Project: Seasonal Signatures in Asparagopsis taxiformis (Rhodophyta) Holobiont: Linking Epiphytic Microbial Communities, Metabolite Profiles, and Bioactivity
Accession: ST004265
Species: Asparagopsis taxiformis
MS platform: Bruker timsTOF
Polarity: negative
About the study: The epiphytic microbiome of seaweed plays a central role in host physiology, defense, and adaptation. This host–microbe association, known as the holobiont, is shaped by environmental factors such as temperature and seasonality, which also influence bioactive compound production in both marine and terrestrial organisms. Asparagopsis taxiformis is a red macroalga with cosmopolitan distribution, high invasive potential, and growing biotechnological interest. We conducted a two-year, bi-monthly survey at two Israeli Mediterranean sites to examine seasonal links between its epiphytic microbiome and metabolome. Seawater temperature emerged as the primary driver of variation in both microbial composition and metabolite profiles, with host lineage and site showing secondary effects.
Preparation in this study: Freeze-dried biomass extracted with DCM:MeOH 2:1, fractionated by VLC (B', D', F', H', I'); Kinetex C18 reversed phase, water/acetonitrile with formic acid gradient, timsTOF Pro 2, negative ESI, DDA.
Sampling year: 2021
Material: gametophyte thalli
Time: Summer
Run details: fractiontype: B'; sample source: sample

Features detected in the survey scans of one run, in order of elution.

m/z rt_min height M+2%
448.708 6.60 3.3e4 -
388.687 6.60 3.2e4 -
444.712 6.60 3.2e4 -
428.698 6.60 1.3e4 -
436.690 6.60 1.2e4 -
466.615 6.60 9.8e3 -
468.613 6.60 9.3e3 -
450.706 6.60 9.0e3 -
382.693 6.60 8.9e3 -
390.685 6.60 8.4e3 -
442.714 6.60 7.6e3 -
416.663 6.60 4.1e3 -
216.833 6.63 1.6e4 -
214.835 6.63 9.0e3 -
425.158 6.63 7.9e3 -
218.831 6.63 7.6e3 -
388.855 6.63 6.1e3 -
702.409 6.63 5.8e3 -
422.658 6.63 3.8e3 -
228.833 6.63 3.6e3 -
445.187 6.67 4.6e4 -
237.114 6.67 1.3e4 -
265.109 6.67 1.0e4 -
771.338 6.67 8.4e3 -
431.171 6.67 7.8e3 -
465.092 6.67 7.3e3 91
145.051 6.67 6.7e3 -
371.073 6.67 4.3e3 -
185.155 6.67 3.4e3 -
297.154 6.69 4.3e3 -
265.148 6.71 1.9e4 -
291.201 6.78 7.1e3 -
258.844 6.83 1.3e4 -
206.950 6.83 9.2e3 -
260.842 6.83 7.4e3 -
256.846 6.83 7.1e3 -
211.134 6.85 1.6e4 -
440.861 6.85 4.4e3 -
167.144 6.85 4.0e3 -
334.897 6.87 1.1e4 -
228.932 6.89 1.2e4 -
294.904 6.89 9.4e3 -
594.965 6.89 4.4e3 -
241.218 6.90 6.9e3 -
359.187 6.90 4.3e3 -
188.940 6.92 2.2e4 -
311.169 6.92 1.6e4 -
122.968 6.92 8.2e3 -
188.906 6.96 6.6e3 -
276.800 6.96 6.5e3 -
126.905 6.98 4.4e5 -
380.715 6.98 7.0e3 -
226.831 6.98 3.8e3 -
309.175 7.00 1.6e4 -
240.752 7.00 3.5e3 -
305.216 7.03 5.5e3 -
344.829 7.05 4.5e3 -
424.737 7.08 8.5e3 -
422.739 7.08 7.3e3 -
353.201 7.10 7.0e3 -
182.825 7.12 5.2e4 -
184.823 7.12 2.7e4 -
180.827 7.12 2.6e4 -
180.842 7.12 1.6e4 -
178.845 7.12 1.6e4 -
284.734 7.12 8.4e3 -
142.918 7.12 4.3e3 -
140.919 7.12 4.0e3 -
118.911 7.12 3.7e3 -
199.171 7.15 6.2e4 -
228.813 7.15 7.1e3 -
120.910 7.15 4.3e3 -
230.812 7.17 6.0e3 -
252.752 7.17 4.0e3 -
325.185 7.19 1.3e4 -
397.227 7.19 4.0e3 -
470.725 7.21 3.7e4 -
250.754 7.21 3.8e3 -
293.179 7.25 1.0e4 -
343.192 7.26 3.5e4 -
440.861 7.30 3.3e3 -
228.932 7.37 1.2e4 -
400.868 7.37 6.0e3 -
172.843 7.40 2.4e4 -
170.845 7.40 1.3e4 -
174.841 7.40 1.2e4 -
339.200 7.42 1.4e4 -
421.102 7.46 4.2e3 -
423.100 7.48 4.6e3 -
653.302 7.48 4.3e3 -
225.186 7.51 1.0e4 -
334.897 7.51 9.6e3 -
299.260 7.51 7.4e3 -
188.940 7.53 2.1e4 -
548.977 7.55 1.7e4 52
546.979 7.55 9.3e3 -
206.950 7.55 8.2e3 -
294.904 7.55 8.0e3 -
547.981 7.55 5.8e3 -
312.915 7.55 4.6e3 -
